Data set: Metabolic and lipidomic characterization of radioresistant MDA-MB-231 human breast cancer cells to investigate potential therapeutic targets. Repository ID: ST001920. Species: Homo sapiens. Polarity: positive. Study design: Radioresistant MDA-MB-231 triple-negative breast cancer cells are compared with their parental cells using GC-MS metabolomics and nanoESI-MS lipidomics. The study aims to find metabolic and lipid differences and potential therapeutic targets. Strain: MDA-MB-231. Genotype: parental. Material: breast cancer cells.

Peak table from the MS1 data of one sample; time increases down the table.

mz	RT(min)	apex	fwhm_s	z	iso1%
986.6	0.30	2.0e4	2	1	79
625.8	0.30	1.8e4	7	-	-
944.2	0.30	1.8e4	4	1	76
706.6	0.30	2.5e4	9	-	-
624.2	0.30	2.2e4	7	-	-
704.5	0.30	2.2e4	5	-	-
1084.6	0.30	2.0e4	2	-	-
1008.5	0.30	2.0e4	3	-	-
623.2	0.30	1.9e4	7	-	-
677.2	0.30	1.8e4	3	-	-
733.6	0.30	3.4e4	5	-	-
1014.4	0.30	3.0e4	10	-	-
794.5	0.30	2.1e4	9	-	-
813.4	0.30	1.7e4	7	-	-
1044.5	0.30	1.6e4	1	-	-
811.6	0.30	1.6e4	2	-	-
608.8	0.31	2.8e4	1	-	-
795.7	0.31	2.1e4	7	-	-
607.1	0.31	2.1e4	13	-	-
775.0	0.31	2.1e4	3	-	-
842.8	0.31	1.9e4	5	-	-
585.4	0.31	1.9e4	3	-	-
616.6	0.31	1.8e4	4	-	-
754.7	0.31	1.8e4	1	-	-
791.6	0.31	1.8e4	2	-	-
625.1	0.31	2.7e4	11	-	-
508.7	0.31	2.1e4	2	-	-
641.6	0.31	2.0e4	1	-	-
798.4	0.31	1.9e4	10	-	-
590.8	0.31	1.8e4	7	-	-
687.1	0.31	1.7e4	10	-	-
1044.4	0.31	1.6e4	4	-	-
816.6	0.31	3.3e4	6	-	-
774.5	0.31	2.3e4	4	-	-
598.3	0.31	2.0e4	5	-	-
564.6	0.31	1.9e4	1	-	-
809.0	0.31	1.7e4	2	-	-
1056.8	0.31	1.7e4	2	-	-
611.4	0.31	3.1e4	1	-	-
797.1	0.31	2.0e4	3	-	-
